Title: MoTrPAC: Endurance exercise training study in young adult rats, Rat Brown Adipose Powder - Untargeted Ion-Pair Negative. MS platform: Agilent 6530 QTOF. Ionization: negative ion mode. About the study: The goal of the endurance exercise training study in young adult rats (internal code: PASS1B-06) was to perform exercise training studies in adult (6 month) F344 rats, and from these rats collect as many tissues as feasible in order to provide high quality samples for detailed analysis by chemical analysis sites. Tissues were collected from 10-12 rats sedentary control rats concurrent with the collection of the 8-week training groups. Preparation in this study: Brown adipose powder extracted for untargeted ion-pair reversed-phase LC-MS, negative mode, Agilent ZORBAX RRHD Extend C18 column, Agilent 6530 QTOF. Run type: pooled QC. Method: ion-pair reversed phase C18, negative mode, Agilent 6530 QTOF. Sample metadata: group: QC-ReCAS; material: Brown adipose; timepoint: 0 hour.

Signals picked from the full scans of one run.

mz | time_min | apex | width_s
710.045 | 13.72 | 3.3e3 | 34
746.040 | 13.72 | 3.2e3 | 46
579.016 | 13.72 | 3.1e3 | 15
774.051 | 13.72 | 3.0e3 | 32
782.050 | 13.72 | 2.5e3 | 41
672.037 | 13.72 | 2.3e3 | 15
492.999 | 13.72 | 1.9e3 | 8
828.063 | 13.72 | 1.8e3 | 10
878.061 | 13.72 | 1.8e3 | 38
770.053 | 13.74 | 3.4e3 | 25
716.042 | 13.74 | 3.3e3 | 35
772.049 | 13.74 | 2.7e3 | 32
780.048 | 13.74 | 2.7e3 | 24
768.051 | 13.74 | 2.6e3 | 13
834.054 | 13.74 | 2.6e3 | 40
531.004 | 13.74 | 2.3e3 | 13
861.055 | 13.74 | 2.2e3 | 18
640.034 | 13.74 | 2.2e3 | 10
854.060 | 13.74 | 2.1e3 | 19
659.022 | 13.76 | 3.6e3 | 13
589.015 | 13.76 | 3.3e3 | 7
758.048 | 13.76 | 3.0e3 | 27
680.034 | 13.76 | 2.8e3 | 12
812.034 | 13.76 | 2.6e3 | 26
814.053 | 13.76 | 2.1e3 | 18
985.002 | 13.76 | 1.8e3 | 33
868.065 | 13.77 | 5.2e3 | 47
796.496 | 13.77 | 4.6e3 | 6
621.361 | 13.77 | 4.2e3 | 5
141.017 | 13.77 | 4.1e3 | 7
782.480 | 13.77 | 4.1e3 | 5
515.315 | 13.77 | 4.0e3 | 4
617.013 | 13.77 | 3.5e3 | 17
280.159 | 13.77 | 3.3e3 | 65
583.009 | 13.77 | 3.2e3 | 16
754.052 | 13.77 | 3.2e3 | 21
607.017 | 13.77 | 3.1e3 | 7
445.304 | 13.77 | 2.9e3 | 5
580.393 | 13.77 | 2.6e3 | 5
732.045 | 13.77 | 2.6e3 | 7
786.046 | 13.77 | 2.4e3 | 17
472.254 | 13.77 | 2.4e3 | 25
398.217 | 13.77 | 2.3e3 | 7
830.054 | 13.77 | 2.3e3 | 38
822.060 | 13.77 | 2.2e3 | 10
776.039 | 13.77 | 2.2e3 | 14
848.064 | 13.77 | 1.8e3 | 22
525.343 | 13.79 | 5.4e3 | 5
712.412 | 13.79 | 3.7e3 | 6
760.042 | 13.79 | 2.9e3 | 41
670.028 | 13.79 | 2.4e3 | 12
818.058 | 13.79 | 2.3e3 | 41
849.064 | 13.79 | 2.2e3 | 10
539.005 | 13.79 | 2.2e3 | 5
804.526 | 13.79 | 1.9e3 | 4
316.152 | 13.79 | 1.9e3 | 8
231.943 | 13.80 | 7.1e3 | 70
627.016 | 13.80 | 3.7e3 | 11
698.040 | 13.80 | 3.0e3 | 36
762.037 | 13.80 | 2.8e3 | 10
854.054 | 13.80 | 2.6e3 | 35
821.048 | 13.80 | 2.6e3 | 6
798.052 | 13.80 | 2.6e3 | 42
794.046 | 13.80 | 2.5e3 | 11
676.035 | 13.80 | 2.4e3 | 7
840.059 | 13.80 | 2.3e3 | 27
527.009 | 13.80 | 2.2e3 | 7
810.060 | 13.80 | 2.1e3 | 14
62.988 | 13.80 | 1.9e3 | 12
848.055 | 13.80 | 1.8e3 | 9
323.186 | 13.82 | 5.1e3 | 5
742.041 | 13.82 | 3.0e3 | 10
752.053 | 13.82 | 2.9e3 | 21
666.024 | 13.82 | 2.5e3 | 7
585.009 | 13.82 | 2.3e3 | 11
634.017 | 13.82 | 2.2e3 | 11
468.997 | 13.82 | 1.9e3 | 7
860.062 | 13.82 | 1.8e3 | 9
471.264 | 13.84 | 4.4e3 | 11
707.031 | 13.84 | 3.2e3 | 12
649.014 | 13.84 | 2.9e3 | 9
558.327 | 13.84 | 2.3e3 | 4
862.069 | 13.84 | 1.9e3 | 21
981.960 | 13.84 | 1.9e3 | 24
496.306 | 13.85 | 6.1e3 | 7
826.032 | 13.85 | 2.8e3 | 17
650.020 | 13.85 | 2.6e3 | 6
498.294 | 13.85 | 2.5e3 | 10
762.057 | 13.85 | 2.4e3 | 7
774.050 | 13.85 | 2.4e3 | 10
563.005 | 13.85 | 2.2e3 | 5
732.034 | 13.85 | 2.0e3 | 10
836.051 | 13.85 | 2.0e3 | 11
493.328 | 13.85 | 1.8e3 | 7
806.054 | 13.87 | 2.4e3 | 26
589.009 | 13.87 | 1.9e3 | 4
395.149 | 13.87 | 1.8e3 | 10
514.361 | 13.89 | 3.2e3 | 4
1172.072 | 13.89 | 2.8e3 | 6
551.326 | 13.89 | 2.1e3 | 4
739.031 | 13.90 | 2.6e3 | 6
708.036 | 13.90 | 2.1e3 | 6
1151.053 | 13.90 | 2.1e3 | 12
1179.063 | 13.90 | 2.1e3 | 14
648.022 | 13.90 | 2.0e3 | 9
1197.060 | 13.90 | 2.0e3 | 10
426.260 | 13.92 | 4.4e3 | 5
1147.054 | 13.92 | 2.3e3 | 15
1001.043 | 13.92 | 2.2e3 | 17
1043.054 | 13.92 | 2.0e3 | 10
473.219 | 13.94 | 4.4e3 | 16
1123.014 | 13.94 | 4.4e3 | 13
1175.060 | 13.94 | 2.9e3 | 9
1173.060 | 13.94 | 2.8e3 | 11
1105.053 | 13.94 | 2.4e3 | 8
823.036 | 13.94 | 2.4e3 | 9
1081.050 | 13.94 | 2.3e3 | 6
1133.059 | 13.94 | 2.3e3 | 13
1157.052 | 13.94 | 2.2e3 | 12
1097.054 | 13.94 | 2.1e3 | 13
1013.045 | 13.94 | 2.0e3 | 8
1067.044 | 13.94 | 2.0e3 | 6
1017.047 | 13.94 | 1.8e3 | 12
925.033 | 13.94 | 1.8e3 | 9
1171.059 | 13.97 | 2.7e3 | 12
1165.060 | 13.97 | 2.6e3 | 8
1091.052 | 13.97 | 2.6e3 | 10
1125.052 | 13.97 | 2.5e3 | 7
572.311 | 13.97 | 2.5e3 | 16
1093.050 | 13.97 | 2.4e3 | 12
1129.058 | 13.97 | 2.4e3 | 8
1167.058 | 13.97 | 2.3e3 | 11
1035.048 | 13.97 | 2.3e3 | 12
1069.046 | 13.97 | 2.3e3 | 9
1109.057 | 13.97 | 2.3e3 | 12
1161.059 | 13.97 | 2.3e3 | 13
939.039 | 13.97 | 2.1e3 | 13
1015.049 | 13.97 | 2.0e3 | 11
1082.029 | 13.97 | 1.9e3 | 8
999.050 | 13.97 | 1.9e3 | 9
1077.051 | 13.99 | 1.9e3 | 12
957.042 | 13.99 | 1.8e3 | 10
132.918 | 14.00 | 5.1e3 | 49
668.993 | 14.00 | 2.0e3 | 8
804.020 | 14.00 | 1.8e3 | 10
636.991 | 14.00 | 1.8e3 | 8
1037.985 | 14.02 | 5.4e3 | 16
868.029 | 14.02 | 5.0e3 | 9
1147.017 | 14.02 | 3.1e3 | 9
171.131 | 14.04 | 6.3e3 | 4
1127.006 | 14.04 | 2.8e3 | 6
1087.006 | 14.04 | 2.6e3 | 6
854.001 | 14.04 | 2.1e3 | 25
954.209 | 14.04 | 2.0e3 | 22
894.984 | 14.04 | 1.8e3 | 34
1098.997 | 14.05 | 3.6e3 | 30
1193.012 | 14.05 | 3.0e3 | 11
1025.003 | 14.05 | 2.9e3 | 9
1009.004 | 14.05 | 2.5e3 | 9
496.289 | 14.05 | 2.5e3 | 9
972.995 | 14.05 | 1.9e3 | 9
870.029 | 14.05 | 1.8e3 | 10
1084.999 | 14.07 | 3.4e3 | 16
1066.994 | 14.07 | 3.4e3 | 30
1186.024 | 14.07 | 2.4e3 | 6
131.939 | 14.07 | 2.0e3 | 38
231.933 | 14.09 | 7.0e3 | 38
1191.001 | 14.09 | 3.5e3 | 31
456.285 | 14.09 | 3.2e3 | 5
1064.992 | 14.09 | 3.2e3 | 29
1095.008 | 14.09 | 2.6e3 | 9
1164.018 | 14.09 | 2.5e3 | 10
1152.021 | 14.09 | 2.0e3 | 7
912.992 | 14.09 | 1.8e3 | 4
1116.999 | 14.10 | 4.2e3 | 34
1173.000 | 14.10 | 3.5e3 | 32
1155.003 | 14.10 | 3.4e3 | 32
1125.000 | 14.10 | 3.1e3 | 14
225.916 | 14.10 | 2.4e3 | 22
986.999 | 14.10 | 2.4e3 | 12
1019.007 | 14.10 | 2.2e3 | 10
1088.019 | 14.10 | 2.2e3 | 12
958.998 | 14.10 | 2.0e3 | 13
916.996 | 14.10 | 1.8e3 | 12
1195.002 | 14.12 | 3.5e3 | 28
1094.994 | 14.12 | 3.5e3 | 29
1120.998 | 14.12 | 3.4e3 | 34
467.264 | 14.12 | 3.3e3 | 19
984.983 | 14.12 | 2.9e3 | 49
1010.991 | 14.12 | 2.8e3 | 30
1029.996 | 14.12 | 2.8e3 | 8
1102.997 | 14.12 | 2.8e3 | 37
100.930 | 14.12 | 2.8e3 | 46
992.992 | 14.12 | 2.6e3 | 28
1012.985 | 14.12 | 2.5e3 | 35
1098.011 | 14.12 | 2.5e3 | 13
315.238 | 14.14 | 5.8e3 | 5
1100.993 | 14.14 | 3.8e3 | 30
1170.996 | 14.14 | 3.5e3 | 27
1131.001 | 14.14 | 3.1e3 | 36
948.998 | 14.14 | 2.0e3 | 15
920.995 | 14.14 | 1.9e3 | 10
950.988 | 14.14 | 1.8e3 | 34
378.231 | 14.15 | 4.3e3 | 5
1148.999 | 14.15 | 3.8e3 | 33
1038.986 | 14.15 | 3.6e3 | 30
1152.998 | 14.15 | 3.6e3 | 31
1104.995 | 14.15 | 3.6e3 | 31
1128.999 | 14.15 | 3.6e3 | 33
1178.995 | 14.15 | 3.5e3 | 32
1136.997 | 14.15 | 3.4e3 | 35
1048.992 | 14.15 | 3.0e3 | 35
1068.998 | 14.15 | 3.0e3 | 36
1074.993 | 14.15 | 2.9e3 | 34
1008.991 | 14.15 | 2.7e3 | 32
1004.988 | 14.15 | 2.6e3 | 34
910.969 | 14.15 | 2.6e3 | 38
990.990 | 14.15 | 2.5e3 | 29
1090.014 | 14.15 | 2.4e3 | 15
1040.010 | 14.15 | 2.4e3 | 7
948.008 | 14.15 | 2.2e3 | 12
932.009 | 14.15 | 1.8e3 | 8
882.984 | 14.15 | 1.8e3 | 27
930.999 | 14.15 | 1.8e3 | 14
952.996 | 14.17 | 6.5e3 | 29
868.021 | 14.17 | 5.4e3 | 22
1144.999 | 14.17 | 3.8e3 | 37
1175.001 | 14.17 | 3.7e3 | 35
1196.998 | 14.17 | 3.6e3 | 31
1160.998 | 14.17 | 3.5e3 | 41
1162.998 | 14.17 | 3.4e3 | 34
1040.991 | 14.17 | 3.4e3 | 31
1119.000 | 14.17 | 3.3e3 | 38
1086.995 | 14.17 | 3.3e3 | 23
1042.994 | 14.17 | 3.1e3 | 33
1014.992 | 14.17 | 3.0e3 | 35
1141.005 | 14.17 | 3.0e3 | 16
1036.990 | 14.17 | 2.7e3 | 37
1068.987 | 14.17 | 2.7e3 | 12
1028.989 | 14.17 | 2.7e3 | 35
352.230 | 14.17 | 2.0e3 | 43
295.122 | 14.17 | 1.8e3 | 14
890.977 | 14.17 | 1.8e3 | 6
1134.997 | 14.19 | 3.9e3 | 33
1157.000 | 14.19 | 3.4e3 | 33
1114.997 | 14.19 | 3.4e3 | 33
1078.993 | 14.19 | 3.2e3 | 29
1046.993 | 14.19 | 3.2e3 | 32
1146.997 | 14.19 | 3.2e3 | 32
1000.990 | 14.19 | 2.9e3 | 25
1024.991 | 14.19 | 2.7e3 | 37
996.986 | 14.19 | 2.6e3 | 27
958.983 | 14.19 | 2.6e3 | 14
978.991 | 14.19 | 2.6e3 | 23
998.990 | 14.19 | 2.6e3 | 25
940.000 | 14.19 | 2.4e3 | 38
960.991 | 14.19 | 2.4e3 | 34
954.993 | 14.19 | 2.3e3 | 34
986.985 | 14.19 | 2.2e3 | 30
924.988 | 14.19 | 2.1e3 | 31
484.255 | 14.20 | 4.5e3 | 30
283.123 | 14.20 | 3.9e3 | 8
1166.999 | 14.20 | 3.5e3 | 33
1182.998 | 14.20 | 3.5e3 | 34
1060.993 | 14.20 | 3.4e3 | 36
1193.001 | 14.20 | 3.3e3 | 33
1187.002 | 14.20 | 3.3e3 | 36
1058.006 | 14.20 | 3.0e3 | 41
1062.992 | 14.20 | 3.0e3 | 24
1026.991 | 14.20 | 2.9e3 | 33
1022.992 | 14.20 | 2.9e3 | 34
1054.997 | 14.20 | 2.9e3 | 37
918.988 | 14.20 | 2.6e3 | 38
932.989 | 14.20 | 2.6e3 | 29
1002.991 | 14.20 | 2.5e3 | 31
946.986 | 14.20 | 2.4e3 | 32
935.998 | 14.20 | 2.2e3 | 33
940.987 | 14.20 | 2.2e3 | 27
922.992 | 14.20 | 1.9e3 | 25
900.980 | 14.20 | 1.8e3 | 14
1088.994 | 14.22 | 3.5e3 | 35
1169.001 | 14.22 | 3.4e3 | 32
1165.003 | 14.22 | 3.3e3 | 33
472.240 | 14.22 | 3.2e3 | 26
1126.994 | 14.22 | 3.2e3 | 27
1034.995 | 14.22 | 3.0e3 | 33
1058.993 | 14.22 | 2.8e3 | 25
1020.992 | 14.22 | 2.8e3 | 33
553.275 | 14.22 | 2.7e3 | 6
1032.995 | 14.22 | 2.6e3 | 36
938.001 | 14.22 | 2.6e3 | 16
1006.989 | 14.22 | 2.5e3 | 35
938.987 | 14.22 | 2.5e3 | 32
988.989 | 14.22 | 2.4e3 | 36
972.992 | 14.22 | 2.2e3 | 31
920.984 | 14.22 | 2.0e3 | 20
1037.984 | 14.24 | 5.8e3 | 35
1080.003 | 14.24 | 3.7e3 | 39
1124.991 | 14.24 | 3.6e3 | 27
1070.992 | 14.24 | 3.4e3 | 21
1092.996 | 14.24 | 3.4e3 | 32
1181.001 | 14.24 | 3.2e3 | 34
1080.989 | 14.24 | 3.2e3 | 35
1076.995 | 14.24 | 3.1e3 | 34
1052.992 | 14.24 | 3.1e3 | 36
1106.996 | 14.24 | 3.1e3 | 34
1050.991 | 14.24 | 3.0e3 | 28
973.996 | 14.24 | 2.7e3 | 38
415.334 | 14.24 | 2.7e3 | 13
1044.994 | 14.24 | 2.6e3 | 19
976.988 | 14.24 | 2.6e3 | 16
962.988 | 14.24 | 2.4e3 | 25
970.990 | 14.24 | 2.4e3 | 35
1039.180 | 14.24 | 2.4e3 | 21
944.000 | 14.24 | 2.0e3 | 15
572.287 | 14.25 | 5.5e3 | 36
1122.969 | 14.25 | 5.2e3 | 22
1151.000 | 14.25 | 3.6e3 | 33
1108.995 | 14.25 | 3.4e3 | 32
1140.996 | 14.25 | 3.2e3 | 29
1039.997 | 14.25 | 3.2e3 | 37
1051.002 | 14.25 | 3.0e3 | 21
143.985 | 14.25 | 2.2e3 | 40
914.987 | 14.25 | 2.1e3 | 33
895.996 | 14.25 | 2.0e3 | 27
1066.885 | 14.25 | 1.8e3 | 21
1188.998 | 14.27 | 3.6e3 | 26
1088.007 | 14.27 | 3.4e3 | 35
995.981 | 14.27 | 3.3e3 | 13
1046.003 | 14.27 | 3.3e3 | 42
1003.996 | 14.27 | 3.2e3 | 41
1056.996 | 14.27 | 3.1e3 | 38
1128.005 | 14.27 | 3.1e3 | 40
1011.999 | 14.27 | 3.1e3 | 37
1030.994 | 14.27 | 2.7e3 | 28
947.996 | 14.27 | 2.4e3 | 35
927.993 | 14.27 | 2.4e3 | 35
944.985 | 14.27 | 2.1e3 | 18
62.984 | 14.27 | 1.8e3 | 18
434.267 | 14.29 | 6.2e3 | 6
1042.002 | 14.29 | 3.7e3 | 32
1082.996 | 14.29 | 3.7e3 | 32
1096.997 | 14.29 | 3.3e3 | 34
1094.007 | 14.29 | 3.2e3 | 30
1013.996 | 14.29 | 3.2e3 | 30
1146.010 | 14.29 | 3.2e3 | 36
1138.008 | 14.29 | 3.1e3 | 42
1036.006 | 14.29 | 3.1e3 | 37
955.996 | 14.29 | 3.0e3 | 45
1170.019 | 14.29 | 2.8e3 | 9
968.000 | 14.29 | 2.7e3 | 40
966.989 | 14.29 | 2.4e3 | 35
896.959 | 14.29 | 2.1e3 | 14
542.293 | 14.29 | 2.1e3 | 30
902.989 | 14.29 | 1.8e3 | 29
1142.008 | 14.30 | 3.6e3 | 40
1156.008 | 14.30 | 3.4e3 | 39
1159.000 | 14.30 | 3.4e3 | 36
1132.996 | 14.30 | 3.4e3 | 33
1102.005 | 14.30 | 3.4e3 | 45
456.287 | 14.30 | 3.3e3 | 5
1090.992 | 14.30 | 3.3e3 | 21
1054.005 | 14.30 | 3.2e3 | 37
1116.010 | 14.30 | 3.1e3 | 41
1168.012 | 14.30 | 3.0e3 | 35
115.916 | 14.30 | 2.9e3 | 49
1000.003 | 14.30 | 2.9e3 | 41
1025.996 | 14.30 | 2.8e3 | 15
925.994 | 14.30 | 2.5e3 | 37
963.992 | 14.30 | 2.5e3 | 33
1016.993 | 14.30 | 2.5e3 | 34
974.990 | 14.30 | 2.5e3 | 35
512.287 | 14.30 | 1.9e3 | 31
266.200 | 14.32 | 4.2e3 | 6
1092.006 | 14.32 | 3.8e3 | 39
1122.008 | 14.32 | 3.5e3 | 40
1192.012 | 14.32 | 3.4e3 | 44
1100.007 | 14.32 | 3.2e3 | 40
1106.006 | 14.32 | 3.2e3 | 43
1066.004 | 14.32 | 3.1e3 | 45
1022.001 | 14.32 | 3.0e3 | 30
468.264 | 14.32 | 2.9e3 | 35
915.997 | 14.32 | 2.9e3 | 41
1056.005 | 14.32 | 2.9e3 | 45
1018.992 | 14.32 | 2.8e3 | 32
970.002 | 14.32 | 2.7e3 | 24
964.988 | 14.32 | 2.4e3 | 34
329.193 | 14.32 | 2.4e3 | 4
922.004 | 14.32 | 2.0e3 | 25
391.269 | 14.34 | 5.8e3 | 5
451.286 | 14.34 | 4.1e3 | 5
1184.998 | 14.34 | 3.9e3 | 37
1196.011 | 14.34 | 3.5e3 | 30
1140.007 | 14.34 | 3.5e3 | 43
1154.010 | 14.34 | 3.3e3 | 40
1176.998 | 14.34 | 3.3e3 | 35
1048.004 | 14.34 | 3.3e3 | 38
1104.006 | 14.34 | 3.2e3 | 39
1074.005 | 14.34 | 3.2e3 | 31
1182.012 | 14.34 | 3.2e3 | 42
